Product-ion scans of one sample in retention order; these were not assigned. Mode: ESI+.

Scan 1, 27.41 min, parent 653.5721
257.2761|31
319.3616|28
349.1242|27
369.3469|46
383.0910|179
389.2003|71
391.1798|46
401.1237|107
450.1180|29
457.0102|26
484.4353|33
521.4885|55
525.2695|50
535.1224|32
541.1166|34
556.1240|29
564.4349|39
565.2208|42
569.2278|26
574.5240|48
584.9473|30
591.4498|28
595.3309|64
596.1990|28
607.2151|41
608.3517|55
609.4085|120
610.4269|47
617.1050|47
622.0287|60
625.3458|50
626.1647|39
634.7766|39
635.3405|358
636.3182|138
653.5735|1000

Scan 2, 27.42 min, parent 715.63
252.1720|76
297.0216|60
324.2581|73
355.3235|81
362.0569|72
365.2766|68
412.1466|132
417.1222|150
439.3370|80
496.1297|61
503.4884|96
508.4154|68
517.5185|95
519.0763|83
527.4699|149
531.4125|79
569.1832|202
583.3459|111
595.4728|96
617.2184|88
626.6399|73
653.3331|171
655.1019|188
657.2034|325
657.7203|75
659.2851|69
666.4925|85
671.3281|206
672.0332|87
672.9796|76
679.1379|67
679.7415|87
687.4343|164
688.1389|129
697.3596|1000
698.3184|89

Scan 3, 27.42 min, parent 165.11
82.8731|233
109.0134|87
120.9390|50
121.9488|161
122.9501|263
123.9680|1000
136.9508|181
147.0292|173
147.9917|741
150.0217|67

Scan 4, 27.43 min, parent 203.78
102.0562|62
120.1147|48
120.9951|117
121.9808|129
124.0612|76
125.9072|561
134.0659|92
134.8756|51
136.1100|76
144.0000|128
144.9269|91
146.1354|104
147.0223|170
148.0471|172
157.1163|69
158.0667|89
159.1003|121
159.9599|150
160.9953|356
161.9952|618
163.1096|372
164.1086|80
167.9932|203
172.1846|44
173.9231|218
175.0929|516
176.0151|745
177.1063|45
185.0177|273
186.0381|1000
187.0268|329
188.1245|296
189.2013|281

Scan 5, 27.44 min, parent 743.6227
372.2297|59
378.0634|54
397.3804|107
398.0927|51
411.9673|76
415.2412|59
488.4044|99
490.3691|68
498.1552|91
505.0383|74
526.0528|52
542.2872|73
551.3293|79
560.2097|119
582.4720|76
616.2940|99
630.6618|99
642.4278|72
645.2558|65
648.1531|52
653.0046|57
656.4598|88
665.6890|96
677.4059|53
682.3741|79
683.4933|139
698.6489|126
699.8645|138
700.5716|134
701.3253|213
702.5080|60
707.3896|73
708.0937|81
709.8994|119
726.2854|1000
726.9310|112

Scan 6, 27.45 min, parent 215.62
108.1066|76
115.0844|83
132.9787|83
134.0507|178
136.9043|66
145.1223|111
146.0402|70
148.1568|89
155.0599|234
156.0151|177
157.0461|107
158.0287|262
159.0895|209
160.0490|221
169.1237|180
170.0767|282
170.9862|115
172.1073|238
173.0436|638
174.0330|783
175.0827|508
175.9738|73
179.0502|114
179.9609|78
183.0524|209
184.0637|295
185.0542|128
185.9784|226
186.9968|985
188.0015|994
189.0793|135
196.9475|670
198.1144|1000
199.0458|417
200.0754|463
201.0985|334

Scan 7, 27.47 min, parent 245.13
158.1603|64
160.9349|56
171.0654|109
173.0066|71
175.0634|53
176.9671|40
185.0980|81
186.0505|126
187.0103|114
188.1497|68
189.1279|56
199.1161|161
200.0583|141
201.0009|103
202.1720|206
203.0490|299
203.9823|109
213.1314|89
214.1442|94
215.0508|263
215.9640|159
217.0902|424
218.1327|64
226.1707|87
227.0989|1000
228.0826|247
229.1755|86
230.1141|150

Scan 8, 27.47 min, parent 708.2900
312.8743|170
349.4186|162
358.2898|168
370.0719|182
384.2345|144
389.1505|164
390.2263|135
394.2962|146
396.0560|153
398.2816|251
405.0147|141
416.0460|159
417.2643|212
424.1712|412
425.2194|131
428.4034|133
448.2328|138
465.3697|171
505.1569|305
507.2244|176
522.3128|174
600.3469|270
601.5072|143
610.1959|137
643.4265|270
647.4239|155
648.2702|253
649.2924|182
661.8151|369
662.9044|457
663.6805|153
664.4625|355
671.8406|151
679.2353|360
689.4945|269
690.0648|1000

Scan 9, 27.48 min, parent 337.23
236.1122|41
238.1265|58
255.1299|62
259.0436|41
263.1797|45
265.0987|68
267.0280|51
273.0434|72
275.1342|43
276.1217|45
277.2403|68
278.3282|54
279.2231|114
291.1162|253
292.1435|84
293.0898|200
294.1244|139
295.2454|113
296.1904|45
301.2111|125
305.1295|86
309.0682|171
310.1863|68
319.0494|1000
320.1311|314
322.1987|80

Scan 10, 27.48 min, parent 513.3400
253.0707|73
269.1916|72
272.9283|54
283.1940|50
317.2052|69
322.9755|47
353.2949|135
367.0010|100
382.1589|64
386.2359|148
392.9727|54
404.3253|47
409.2059|58
415.3686|78
425.3971|67
427.0391|54
431.3730|52
435.2593|68
438.2396|48
439.2070|132
445.1464|81
452.0653|81
453.1740|126
454.2169|85
455.2653|51
467.2209|212
468.2231|143
469.3476|317
470.2010|192
471.3586|76
477.3326|130
478.2442|50
481.2135|54
485.2600|196
495.1241|1000
496.1105|405

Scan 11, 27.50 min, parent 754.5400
571.4653|151
695.3361|1000
736.2291|150
737.0143|44

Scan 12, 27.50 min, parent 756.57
235.1003|141
241.2147|180
302.9838|111
355.3021|121
372.2433|177
373.1089|180
393.2131|122
399.1311|150
407.0657|206
416.0794|120
421.1656|140
422.1888|120
426.3963|140
429.9695|165
447.1379|120
463.0166|198
477.4267|135
483.3258|133
493.3938|121
573.5189|244
606.2372|133
610.1562|207
612.4270|125
622.4311|133
625.4502|113
644.7346|134
694.5505|110
696.4603|456
697.3098|434
712.6360|203
714.1809|156
718.7352|230
729.2797|134
738.2091|1000
739.3402|569
747.2936|144

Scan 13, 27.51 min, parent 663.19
287.9075|61
301.2745|57
314.2504|57
319.2064|52
331.3150|98
333.1887|64
351.0717|66
380.1464|53
385.2137|52
401.2560|62
425.7524|72
449.4509|64
463.4950|74
467.2286|55
475.1422|53
495.3770|57
503.4856|71
517.2049|53
518.3972|88
538.1238|92
551.4296|480
582.4190|77
591.1578|115
600.1492|58
601.3952|62
603.3828|150
607.3461|1000
617.1490|256
619.3000|192
627.6505|68
635.2174|118
644.2338|418
644.7891|75
645.3666|340
646.0740|154
648.3010|74

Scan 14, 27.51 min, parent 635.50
273.0511|68
303.2923|71
305.1493|62
343.1536|96
372.3331|59
375.0519|64
397.0464|77
407.2269|68
433.1799|84
472.7175|69
489.1851|79
507.2561|153
509.0833|83
545.2395|84
546.2582|78
551.1292|59
558.2020|76
561.3290|66
563.1567|211
573.6575|96
575.4779|117
576.2545|131
578.2409|61
579.2160|80
588.7808|110
589.5867|105
590.3120|146
591.3117|193
592.3047|128
599.2891|59
603.0411|117
603.7320|66
607.2809|114
616.5914|88
617.2224|1000
618.1216|234

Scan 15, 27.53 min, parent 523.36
211.0280|332
267.0131|241
313.1865|68
349.1291|82
354.2717|97
359.2084|73
361.1282|62
377.1909|95
381.1801|71
389.0981|74
393.1706|75
424.0831|71
435.3496|92
438.2377|69
442.4908|80
452.2382|96
461.3030|153
462.2925|78
463.3834|118
464.2365|92
465.2740|192
477.1378|129
478.2739|132
479.2355|347
480.3075|85
481.3420|114
487.2516|82
491.0515|99
494.4585|72
495.3562|144
496.2060|157
504.4208|108
505.2259|1000
506.2610|415
514.4877|426
515.0665|82

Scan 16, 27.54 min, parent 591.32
315.1015|94
337.1553|94
350.2245|86
372.3015|105
415.1576|85
416.1987|123
419.0692|131
420.5174|100
424.0157|89
428.7943|128
430.2595|139
445.3515|85
451.4634|91
458.0987|93
459.4374|94
491.3172|114
492.1329|87
503.2298|91
505.3668|135
511.0412|147
529.2411|142
530.4506|89
531.3503|280
533.0261|94
537.4174|116
545.2504|102
546.1637|103
547.1743|589
548.2897|323
555.1279|157
559.0913|147
560.2442|87
563.3481|138
572.4892|381
573.3008|1000
574.3051|397

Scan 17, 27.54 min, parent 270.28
102.0815|43
116.0613|41
156.1187|40
169.9955|82
184.0000|46
186.0471|56
189.0476|41
196.1302|96
198.0990|50
200.0241|50
207.9839|52
210.0705|154
211.0129|96
212.1082|98
213.1385|61
214.1641|143
224.1324|196
225.1430|126
226.1646|149
227.1810|137
228.1801|260
229.1544|73
234.1186|81
240.2506|54
242.1099|346
243.1490|112
252.0861|1000
252.9768|354
254.2358|42
255.1026|75
256.1403|42

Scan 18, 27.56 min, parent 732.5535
320.3383|95
332.2982|76
357.0122|78
364.2108|99
369.2533|96
379.0837|145
384.1636|88
386.3629|86
400.2734|109
402.8922|87
420.1759|148
425.1861|169
454.3326|120
456.4259|86
470.1471|100
476.3451|220
483.4708|101
484.4007|74
505.5670|96
508.2866|149
545.0472|88
596.5698|75
604.3077|80
647.2265|91
665.0493|98
667.8928|90
670.2569|97
674.3845|238
686.8969|95
687.6488|269
688.4246|76
689.1956|276
696.5758|86
697.3898|109
714.2938|1000
715.1119|248

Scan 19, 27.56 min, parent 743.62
283.1591|79
292.8437|75
359.3799|69
411.1489|145
413.3374|89
428.9499|54
431.4115|64
433.3404|79
440.2226|82
443.3322|115
449.2211|83
460.0573|64
461.2170|86
464.4041|64
489.2486|88
505.0775|78
515.0562|89
544.2314|69
578.1192|58
585.1046|77
593.1625|59
597.0254|51
671.1560|86
687.1592|79
695.9156|66
697.9050|90
699.1858|86
700.4299|96
707.5983|202
712.2493|106
714.3234|52
716.2328|107
725.3286|1000
726.2220|204
726.7375|63
727.8320|55

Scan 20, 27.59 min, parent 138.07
55.9973|311
58.0149|43
68.9147|45
81.9901|81
93.0222|49
94.0197|47
96.0033|1000
103.0588|60
110.0576|781
111.0459|328
119.9544|191
120.9379|635
122.9998|297
129.0126|66

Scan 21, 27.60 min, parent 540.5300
256.2938|818
269.2040|46
274.2574|50
311.3303|1000
314.2133|42
315.1754|45
322.9683|43
381.2157|48
413.1123|73
425.3022|64
427.1971|44
429.1557|53
434.0820|52
437.1780|54
438.3547|88
451.0792|56
453.4138|56
455.4283|81
456.3751|40
461.3969|47
468.3857|43
478.3461|44
479.1396|80
480.8925|109
482.3156|54
496.3078|240
497.1674|267
498.9138|57
504.1596|150
505.1667|68
512.2845|143
513.3551|61
522.2126|346
523.2181|421

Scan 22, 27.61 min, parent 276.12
137.0240|48
148.0927|45
149.8828|62
160.0358|41
161.9537|41
164.0504|42
175.1159|53
176.0713|76
178.1858|50
190.1968|63
192.0047|54
202.1307|105
203.0721|71
204.1416|73
206.0560|45
214.0750|48
214.8904|58
216.1115|157
217.0121|156
218.1302|91
219.1319|48
220.1575|44
230.1469|350
231.1046|116
232.1473|237
233.1669|68
234.1619|140
240.1365|110
244.1605|67
246.2525|79
247.1946|58
248.1516|272
257.2018|145
258.1116|1000
259.0277|265
261.0382|48

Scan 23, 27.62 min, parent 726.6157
224.2062|217
277.3418|290
286.9920|182
301.3157|187
339.0287|211
358.0320|213
372.2001|307
373.3382|217
380.3665|172
392.4691|181
430.3207|313
431.1631|1000
432.0364|802
442.9892|181
445.4735|302
449.1259|472
450.3445|247
480.2643|204
514.0821|224
617.2934|185
636.6791|223
646.8846|204
653.1944|206
656.9603|197
658.3527|207
664.2191|174
682.0235|280
683.4069|329
683.9652|224
684.7069|224
688.4023|300
690.3250|423
707.8884|200
708.4423|809
709.4496|245
717.2639|342

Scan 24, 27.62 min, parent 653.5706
280.7372|112
290.1142|115
314.0578|186
335.0685|118
342.0663|111
346.1974|129
355.0579|162
371.1264|110
372.2440|164
383.3256|383
384.1906|359
384.7138|104
390.1922|197
397.2096|185
400.3497|156
401.2493|105
428.3721|114
473.1509|126
508.2997|131
549.7505|168
575.1837|123
581.1606|110
593.2590|110
608.1138|208
609.1730|283
609.7662|110
610.5504|347
611.3740|388
618.1945|284
619.0809|296
619.7079|99
624.0199|104
625.7546|103
636.2653|1000
637.2729|210
638.6989|114

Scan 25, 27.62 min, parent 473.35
345.2438|54
409.3957|47
411.2068|45
412.1904|41
413.3074|1000
414.2209|42
415.0379|70
427.2145|135
428.2022|55
429.1546|145
430.2315|179
431.2056|885
437.2395|115
441.3118|68
442.2207|44
443.3362|46
445.1714|139
454.3268|58
455.3065|586
456.1984|231

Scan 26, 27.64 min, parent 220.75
122.0596|73
124.0575|54
133.9863|59
135.0985|55
135.9575|93
137.1165|79
137.8900|82
147.0417|59
148.0737|62
150.0225|135
151.1066|110
152.0520|53
160.0939|110
161.1120|139
162.1352|183
163.1741|144
163.9783|168
165.1271|84
174.0493|88
174.9957|120
176.0359|220
177.0579|348
177.9932|451
179.0100|319
179.9138|91
188.1505|54
189.0085|57
190.0996|131
191.0466|108
192.0295|322
193.1178|227
199.2000|47
202.0894|816
203.0604|1000
204.0954|574
205.0527|144

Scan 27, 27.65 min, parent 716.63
283.1841|142
288.9407|161
323.9905|273
350.3642|179
359.2982|248
377.2395|406
384.9981|260
386.0767|249
398.3850|208
415.0907|312
445.1601|226
457.2480|266
469.2431|178
474.9810|220
481.4740|161
491.3889|189
498.3068|251
506.0724|144
551.4592|293
560.4978|179
575.3564|754
589.3221|357
597.2147|243
617.2042|183
618.2421|165
652.2214|261
658.1557|324
667.2441|159
670.2274|386
672.1193|478
673.2598|339
688.4438|323
697.9952|1000
698.5496|746
699.3779|854
707.2391|202

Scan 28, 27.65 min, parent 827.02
293.1476|188
311.2694|272
357.4017|204
378.8109|218
385.1620|187
414.0544|147
430.7415|164
459.2305|178
466.0403|353
478.4946|280
484.1183|155
489.0226|171
493.3688|261
511.3569|315
524.2382|251
555.2864|311
557.3031|147
558.8918|160
577.2289|206
615.2193|251
629.6629|146
649.0688|251
657.1824|252
667.3619|290
680.8433|180
699.9299|329
708.9111|382
730.2567|190
738.2504|144
768.2832|169
769.2162|169
778.7381|210
798.5579|288
808.1068|1000
808.7475|346
809.3083|811

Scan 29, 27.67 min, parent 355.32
295.1854|77
296.1598|74
311.1407|47
313.2039|1000
314.2126|754
331.0274|304
332.0601|168
337.1087|124
338.1339|76

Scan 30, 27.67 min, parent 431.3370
300.0074|45
362.9434|51
371.3034|91
372.1613|48
373.0344|42
385.0499|46
386.1333|78
387.2151|148
388.1089|71
389.1173|71
395.1373|94
403.2126|50
404.2305|53
413.1953|1000
414.1331|275

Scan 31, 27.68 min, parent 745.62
255.9272|74
262.1921|80
315.2695|106
320.7258|99
334.0723|67
352.2250|87
365.2774|73
393.2248|84
401.1010|106
403.1406|71
411.2173|71
423.2357|67
426.2200|68
429.0677|92
443.1745|185
476.1107|185
499.1266|125
511.4758|68
512.1329|79
533.5304|87
575.2403|79
609.3028|82
617.4672|114
654.1480|82
658.4294|84
671.6397|157
687.2275|91
690.5176|111
699.4675|234
700.2485|91
701.3148|131
706.7897|68
708.7660|79
710.4488|72
727.3112|1000
727.8776|162

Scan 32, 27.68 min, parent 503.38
193.0147|83
257.0177|51
263.0420|40
266.1656|41
287.1468|61
329.3737|62
331.1938|41
332.9874|41
342.2454|68
357.1943|118
358.0625|123
361.9987|43
390.2599|65
402.3586|42
407.1603|83
429.9730|57
431.1522|78
435.2797|95
442.2787|57
443.0797|112
444.2588|76
445.1032|88
457.2738|113
458.0899|75
459.1732|387
460.2857|150
461.3428|139
467.3396|90
474.5190|71
475.0907|79
476.4168|46
485.1566|1000
486.1572|408
487.1158|519
488.1611|67

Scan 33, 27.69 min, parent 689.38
260.0377|128
269.1490|77
305.1209|133
323.1491|85
339.9940|87
349.1561|92
361.2774|115
363.1309|96
376.9855|83
391.3194|86
403.2658|86
447.0779|94
457.1057|109
499.5142|178
512.7227|80
528.3248|117
552.4785|74
560.6809|75
561.3870|119
564.3630|88
569.5707|79
607.6618|183
615.4316|115
617.9490|85
623.4316|142
627.2916|296
631.1384|204
643.4233|156
644.4978|154
645.2482|325
653.3824|381
656.2776|88
661.1990|261
670.4826|245
671.3275|1000
672.4242|259

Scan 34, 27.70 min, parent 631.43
285.0903|16
332.4070|14
369.0851|16
373.1721|19
375.3480|47
385.3124|19
390.1865|23
408.7861|17
410.0376|14
414.0154|14
419.2850|14
420.2737|14
471.0525|14
472.2899|16
473.1009|28
481.2025|14
489.3270|16
495.1508|26
503.9215|16
519.3455|16
527.9276|18
534.7340|15
546.2128|25
549.2014|21
554.0591|14
569.2316|20
571.2277|24
585.2051|29
586.6962|20
587.2870|14
588.0906|32
595.3175|72
612.6132|41
613.3821|126
614.3288|59
631.4264|1000

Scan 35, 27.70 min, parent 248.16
162.0108|58
164.1469|48
174.0120|54
176.0326|63
176.9683|43
178.0768|47
187.9848|125
189.1082|153
190.1023|70
192.0321|47
202.0874|113
203.1332|128
204.1248|99
205.0242|127
206.1443|173
206.9961|69
215.9079|46
218.2451|45
219.1627|55
220.0692|192
230.0932|1000
231.0877|308
233.1153|64

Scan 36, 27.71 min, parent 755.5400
254.9642|77
309.2299|90
317.1259|74
323.2074|91
353.2316|89
364.1785|78
393.3343|80
405.0675|90
425.1164|155
449.1823|61
454.4700|77
497.4993|70
503.3497|69
509.0582|71
545.2740|96
554.3087|86
564.9814|169
572.3076|193
572.9311|108
609.2296|82
615.6445|64
623.5363|86
627.4755|70
635.4444|68
669.3838|92
675.8436|69
695.4053|463
696.3096|1000
708.9147|98
711.5088|82
712.3482|307
717.5114|86
719.3504|205
727.3837|71
737.2186|446
738.0166|252

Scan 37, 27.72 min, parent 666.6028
244.0456|103
270.1909|97
308.0333|94
343.3072|113
390.4490|95
411.1983|112
412.0816|183
417.0892|95
462.4160|107
479.1955|121
492.1223|166
514.3481|150
520.2425|167
520.9287|155
538.3776|203
553.5518|109
554.2108|121
557.4224|102
584.9008|107
586.7209|173
593.3873|186
594.1945|84
602.3675|128
603.2664|107
607.2488|290
607.9012|85
622.3009|164
623.2735|394
624.3989|163
628.2789|108
631.1732|151
636.3445|123
637.4111|98
639.4766|83
648.2067|1000
649.2786|816

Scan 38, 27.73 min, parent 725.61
301.2570|96
325.1432|71
331.1307|89
370.1528|58
371.1477|53
397.8103|53
408.9928|60
428.9662|154
430.9742|1000
443.0859|115
446.2579|87
446.8152|66
455.1174|84
473.3657|136
479.1370|53
549.2300|76
553.3701|63
565.3954|96
617.8265|78
619.3043|136
621.5019|72
644.2244|57
651.6909|53
662.1937|83
665.3911|55
667.1663|65
679.2670|84
681.4159|249
682.2598|197
683.0667|103
683.7701|115
686.8858|75
689.0563|191
698.3412|57
707.1674|453
707.9896|208

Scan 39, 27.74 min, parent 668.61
210.0435|79
309.3510|92
312.0956|116
325.2965|100
332.0930|161
353.2277|80
358.1025|174
368.3272|87
381.0571|205
384.1252|196
398.1046|81
428.4462|91
457.1652|109
481.2417|80
523.4849|93
525.5755|80
540.3791|98
541.1053|100
553.4203|122
556.3334|112
557.3709|97
577.0974|127
589.3047|97
607.4633|81
609.1392|196
622.2719|226
624.8253|217
632.2351|99
633.1628|127
636.3984|107
638.4206|134
640.4077|228
641.2750|177
645.4769|79
650.1772|1000
651.1069|552

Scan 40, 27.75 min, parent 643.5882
261.1867|108
277.0859|172
278.1893|114
287.0369|96
295.1913|102
296.1855|103
333.0072|121
359.3900|81
398.1118|83
455.2246|184
456.3885|126
459.1982|111
460.6840|81
489.3016|88
497.1979|137
504.4018|88
514.5450|83
516.3065|132
551.4413|91
556.3937|183
563.1595|93
566.0435|192
575.5425|118
581.3637|82
584.0890|93
597.1426|172
598.0620|83
599.3541|397
600.4432|454
601.7098|145
607.1719|143
615.2397|460
625.3342|1000
625.8676|126
626.4104|429
629.1741|145

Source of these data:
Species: Spheciospongia vesparium
Acquired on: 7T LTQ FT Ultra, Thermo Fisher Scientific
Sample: method: reverse phase LC, positive ESI, FT-ICR; material: seawater dissolved organic matter extract; treatment: inhalant reef water; setting: near-shore hard bottom reef
Dataset: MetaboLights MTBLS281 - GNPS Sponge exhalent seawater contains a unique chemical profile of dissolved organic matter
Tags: Coral reef sea water
